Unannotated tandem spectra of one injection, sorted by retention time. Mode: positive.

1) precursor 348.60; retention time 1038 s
58.063[19]
69.067[13]
91.055[31]
98.980[52]
164.920[31]
186.912[13]
192.095[17]
203.047[21]
210.108[100]
211.109[13]
240.268[29]
326.963[11]
327.072[26]
328.081[12]
330.330[13]
331.206[13]
332.205[11]
332.336[49]
333.209[12]
333.335[27]

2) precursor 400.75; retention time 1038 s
164.920[53]
164.928[18]
180.889[14]
180.893[14]
180.900[13]
180.904[11]
184.885[11]
186.906[11]
186.910[19]
283.261[100]
283.268[68]
284.263[27]
284.273[12]
311.291[11]
327.067[13]
327.077[13]
354.339[11]
372.338[11]
373.268[11]
373.273[12]
379.209[14]
385.233[11]
392.308[12]
394.326[11]
398.225[12]
399.178[11]
399.183[12]
399.189[12]

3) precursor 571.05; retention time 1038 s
133.082[50]
164.917[89]
164.924[100]
180.898[52]
215.084[42]
306.846[42]
306.853[48]
323.182[44]
328.847[43]
519.176[50]
519.189[50]
531.233[63]
531.246[72]
531.253[58]
531.279[44]
535.227[52]
535.234[43]
545.260[46]
545.277[47]
547.216[60]
547.226[72]
547.232[93]
547.239[69]
547.245[41]
548.234[45]
555.317[44]
561.241[49]
561.251[51]

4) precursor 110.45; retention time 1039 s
51.022[7]
51.024[3]
55.053[13]
58.064[100]
59.072[25]
62.927[31]
64.925[9]
65.037[10]
66.032[4]
66.034[4]
67.050[4]
67.052[8]
69.044[5]
69.070[5]
77.037[11]
79.052[9]
80.971[10]
80.973[10]
91.050[8]
91.052[11]
93.043[14]
103.953[3]

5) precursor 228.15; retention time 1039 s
55.053[97]
57.066[51]
57.069[69]
57.071[36]
67.054[45]
69.068[35]
77.036[100]
79.051[37]
79.053[53]
81.067[37]
81.069[39]
88.077[34]
91.048[51]
91.051[75]
93.069[85]
103.052[34]
105.066[42]
105.070[35]
107.046[36]
109.099[45]
111.043[33]
119.080[34]
121.060[39]
161.092[34]
165.052[38]
177.065[41]
177.071[34]
215.123[34]

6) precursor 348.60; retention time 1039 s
57.069[11]
58.064[29]
91.051[41]
98.982[30]
164.917[26]
164.924[18]
185.043[11]
192.095[20]
194.114[12]
203.051[29]
210.110[100]
211.109[11]
240.271[41]
310.345[11]
326.958[11]
327.082[26]
328.081[16]
330.340[12]
331.208[13]
332.331[92]
333.335[35]
334.235[12]

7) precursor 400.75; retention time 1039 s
57.068[11]
73.046[9]
133.083[8]
142.935[10]
164.922[45]
180.898[20]
184.889[11]
283.263[100]
284.266[23]
306.846[10]
311.293[12]
327.072[12]
372.338[14]
373.265[12]
373.276[13]
385.200[9]
385.241[16]
390.350[10]
392.313[10]
394.335[10]
395.269[10]
399.181[15]
399.245[9]

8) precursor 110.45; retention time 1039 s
51.021[6]
53.037[4]
55.052[15]
57.069[5]
58.064[100]
59.072[26]
62.927[33]
62.960[3]
62.963[4]
64.925[7]
65.037[11]
65.039[12]
66.033[6]
67.052[8]
67.054[8]
69.044[6]
69.068[5]
77.037[16]
79.053[9]
80.972[14]
80.977[3]
91.054[15]
93.043[11]
95.082[3]
103.952[3]
103.955[3]

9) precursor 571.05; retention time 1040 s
133.085[63]
164.918[91]
164.922[72]
180.889[43]
180.892[43]
180.896[58]
306.843[60]
306.851[41]
306.855[47]
326.816[49]
448.787[41]
519.172[74]
519.178[59]
519.198[41]
531.236[53]
531.252[76]
531.265[76]
531.275[58]
532.249[41]
535.227[48]
545.273[75]
547.225[92]
547.232[100]
549.247[42]
555.297[42]
555.320[42]
561.237[51]
563.325[45]

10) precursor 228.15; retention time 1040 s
55.053[86]
57.067[77]
57.070[78]
58.063[46]
58.065[43]
67.053[59]
69.069[43]
77.038[100]
79.053[70]
81.068[44]
91.051[100]
91.054[93]
93.069[76]
95.084[49]
105.065[69]
105.068[71]
107.046[62]
111.042[38]
119.082[41]
121.061[50]
121.066[47]
133.099[40]
155.068[48]
165.050[43]
204.080[46]
215.123[52]
215.129[40]
224.127[40]

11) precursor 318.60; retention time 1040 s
98.983[100]
98.987[29]
109.099[20]
135.042[35]
153.068[25]
154.119[22]
154.122[20]
161.090[36]
161.099[33]
164.917[19]
164.920[21]
215.020[24]
215.024[41]
215.028[22]
232.068[27]
232.077[53]
232.081[32]
251.046[20]
286.164[31]
310.313[19]
311.285[19]
311.295[23]
312.324[26]
312.329[21]
312.356[35]
312.364[30]
312.371[19]
314.280[22]

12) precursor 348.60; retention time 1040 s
58.064[18]
91.052[39]
91.059[6]
98.983[13]
107.084[5]
164.915[10]
164.924[12]
186.912[6]
192.095[14]
203.051[11]
210.108[46]
211.110[7]
240.268[32]
241.272[10]
326.970[5]
327.072[7]
327.085[7]
328.078[5]
330.332[10]
332.330[100]
333.332[20]
334.329[6]
336.247[6]

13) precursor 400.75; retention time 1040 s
80.945[12]
89.054[11]
89.058[11]
164.913[18]
164.918[52]
164.926[19]
164.931[22]
180.892[12]
180.898[13]
184.883[12]
186.910[14]
186.914[12]
202.883[13]
202.887[11]
283.263[100]
284.268[22]
306.855[11]
311.290[11]
372.348[16]
373.267[16]
383.323[11]
385.233[12]
385.291[13]
392.308[11]
394.329[12]
394.337[11]
399.172[14]
399.186[17]

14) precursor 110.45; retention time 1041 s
51.022[6]
53.039[4]
55.053[18]
58.064[100]
59.072[30]
62.928[32]
62.961[4]
62.963[4]
64.925[8]
64.927[9]
64.930[4]
65.037[14]
66.033[5]
66.035[3]
67.052[10]
69.040[3]
69.042[4]
69.068[4]
77.037[14]
79.053[11]
80.973[11]
91.052[13]
93.041[10]
93.046[10]
93.050[3]
96.079[3]
98.982[4]
103.955[4]

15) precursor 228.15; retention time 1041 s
55.050[62]
55.052[95]
55.054[95]
57.068[100]
58.063[45]
59.048[38]
67.052[43]
69.070[36]
71.083[35]
77.037[79]
79.052[90]
81.065[42]
81.070[47]
91.052[90]
93.067[98]
95.084[51]
105.067[51]
107.049[53]
109.099[34]
111.043[43]
119.082[36]
119.085[57]
120.053[41]
121.064[36]
133.096[37]
155.068[51]
176.061[37]
215.123[64]

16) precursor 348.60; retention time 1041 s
58.064[20]
91.052[63]
95.085[7]
98.982[14]
164.918[16]
185.041[5]
186.910[6]
192.100[12]
203.050[11]
210.106[53]
211.108[7]
240.266[41]
241.276[9]
326.962[14]
327.079[15]
330.332[7]
332.333[100]
333.329[26]
334.337[6]
337.236[6]

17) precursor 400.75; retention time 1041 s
57.068[25]
69.068[15]
73.045[17]
164.915[34]
164.918[51]
164.924[27]
180.894[16]
180.902[15]
186.912[16]
283.253[59]
283.262[100]
283.277[30]
284.256[13]
284.260[28]
284.265[21]
284.272[28]
306.858[13]
311.293[13]
327.077[13]
372.343[13]
373.267[14]
373.272[14]
383.183[19]
383.306[16]
394.328[17]
399.169[16]
399.180[21]
399.185[16]

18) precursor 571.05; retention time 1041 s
133.078[26]
164.920[71]
180.889[26]
180.898[24]
184.887[23]
306.845[27]
328.839[27]
441.804[23]
519.169[32]
531.252[61]
531.265[45]
532.249[23]
535.233[29]
547.235[40]
561.230[100]
562.235[50]

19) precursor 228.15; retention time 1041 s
55.052[75]
55.054[73]
57.067[68]
57.069[62]
58.063[36]
67.053[46]
77.037[71]
79.053[46]
81.067[36]
91.051[64]
93.065[60]
93.069[100]
95.082[37]
95.085[44]
105.067[57]
107.047[39]
109.095[36]
109.099[36]
111.042[38]
119.048[38]
119.085[40]
120.052[40]
120.055[37]
121.063[46]
155.066[36]
215.121[44]
215.127[38]
224.129[36]

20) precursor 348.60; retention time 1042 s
58.062[22]
58.065[21]
91.051[64]
91.059[9]
98.980[17]
98.984[9]
164.918[22]
164.924[11]
164.927[8]
192.096[14]
192.100[14]
192.104[8]
203.054[8]
210.098[10]
210.108[44]
210.120[12]
211.112[8]
240.264[45]
240.270[52]
241.270[14]
241.274[10]
326.970[10]
327.079[9]
332.330[100]
333.329[26]
333.337[38]
333.344[9]
340.355[8]

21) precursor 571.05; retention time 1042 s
147.063[22]
164.917[61]
164.927[32]
180.892[30]
306.853[25]
326.823[24]
519.185[30]
531.252[54]
532.249[23]
535.236[23]
547.235[37]
547.366[24]
548.233[22]
561.227[100]
562.225[33]
562.239[37]
563.351[23]

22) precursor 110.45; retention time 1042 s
51.022[7]
51.024[4]
53.036[3]
55.052[13]
57.031[3]
57.068[4]
58.064[100]
59.072[26]
62.927[34]
62.961[5]
64.926[7]
65.037[13]
66.033[6]
67.053[10]
69.041[3]
69.043[5]
69.067[4]
69.069[3]
77.037[10]
79.053[10]
80.047[3]
80.972[14]
91.052[15]
93.042[11]
93.046[13]
103.952[4]

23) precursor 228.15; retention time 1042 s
55.051[62]
55.053[72]
55.055[58]
57.068[100]
57.071[50]
58.062[48]
67.053[41]
77.039[94]
79.049[42]
79.052[69]
81.065[40]
81.068[50]
91.052[77]
91.055[63]
93.066[86]
93.069[99]
95.084[55]
105.068[55]
107.046[46]
107.081[42]
107.084[42]
111.042[53]
119.083[41]
120.055[50]
121.061[52]
131.081[42]
165.052[43]
215.123[59]

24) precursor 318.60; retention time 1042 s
98.977[40]
98.982[100]
105.032[26]
135.040[33]
135.043[45]
153.066[31]
154.120[41]
161.094[63]
161.097[60]
164.924[27]
186.912[27]
215.018[34]
215.024[30]
232.073[36]
232.077[38]
286.164[72]
286.169[40]
310.313[27]
311.164[37]
311.283[26]
311.295[26]
312.316[27]
312.351[28]
312.359[57]
312.366[49]
314.274[29]
314.282[42]
315.191[27]

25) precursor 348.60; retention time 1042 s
57.068[9]
58.064[30]
91.054[58]
98.980[17]
98.984[13]
164.913[7]
164.920[18]
186.908[8]
192.096[10]
192.102[7]
203.046[7]
203.053[10]
210.102[19]
210.110[40]
210.114[34]
210.118[8]
240.257[11]
240.264[38]
240.268[35]
240.274[25]
241.274[7]
327.069[8]
330.340[7]
332.330[100]
332.335[68]
333.326[19]
333.334[25]
333.342[20]

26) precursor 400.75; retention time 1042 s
133.080[13]
164.917[44]
180.890[13]
186.910[14]
283.260[100]
284.263[24]
306.858[12]
309.277[15]
311.293[12]
327.074[14]
327.089[12]
373.272[13]
379.244[11]
383.306[12]
390.358[10]
391.290[10]
393.309[12]
394.320[11]
398.216[9]
399.172[14]

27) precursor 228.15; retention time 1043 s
55.018[38]
55.052[91]
55.054[74]
57.068[92]
57.070[64]
58.063[40]
67.053[38]
69.067[40]
77.037[79]
77.039[76]
79.052[60]
79.054[60]
81.069[44]
83.084[36]
91.051[75]
93.067[100]
93.070[84]
95.081[45]
95.084[50]
105.067[60]
107.047[36]
119.082[46]
121.061[52]
133.101[54]
155.068[38]
165.054[42]
215.121[51]
226.096[37]

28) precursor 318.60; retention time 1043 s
89.059[26]
98.983[100]
109.098[26]
135.037[42]
135.043[46]
153.064[37]
154.119[47]
161.090[38]
164.918[35]
171.147[26]
186.908[33]
196.076[28]
210.194[29]
215.020[35]
232.073[31]
251.046[37]
286.162[61]
288.158[26]
288.167[28]
310.310[30]
312.324[31]
312.359[45]
313.327[26]
314.284[29]
315.193[35]

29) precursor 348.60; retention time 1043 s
57.067[8]
57.069[12]
58.063[20]
58.066[14]
58.068[10]
91.052[53]
91.055[59]
98.983[22]
164.917[11]
164.922[11]
192.096[14]
192.100[10]
203.046[9]
203.053[17]
210.108[52]
210.120[13]
240.264[44]
240.268[39]
240.277[15]
241.263[9]
241.272[9]
310.347[9]
326.960[12]
327.077[13]
327.082[9]
332.330[100]
333.329[22]
333.337[27]

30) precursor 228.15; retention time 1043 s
55.052[93]
55.054[85]
57.067[100]
57.069[74]
67.052[51]
67.054[46]
77.037[70]
77.039[62]
79.052[65]
81.067[46]
81.069[52]
83.047[38]
91.052[89]
91.056[50]
93.069[82]
93.071[78]
95.082[49]
95.085[49]
105.068[59]
105.071[39]
107.047[46]
119.082[52]
119.085[46]
120.053[46]
121.061[41]
147.118[50]
215.121[53]
224.127[56]

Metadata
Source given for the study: Water
Preparation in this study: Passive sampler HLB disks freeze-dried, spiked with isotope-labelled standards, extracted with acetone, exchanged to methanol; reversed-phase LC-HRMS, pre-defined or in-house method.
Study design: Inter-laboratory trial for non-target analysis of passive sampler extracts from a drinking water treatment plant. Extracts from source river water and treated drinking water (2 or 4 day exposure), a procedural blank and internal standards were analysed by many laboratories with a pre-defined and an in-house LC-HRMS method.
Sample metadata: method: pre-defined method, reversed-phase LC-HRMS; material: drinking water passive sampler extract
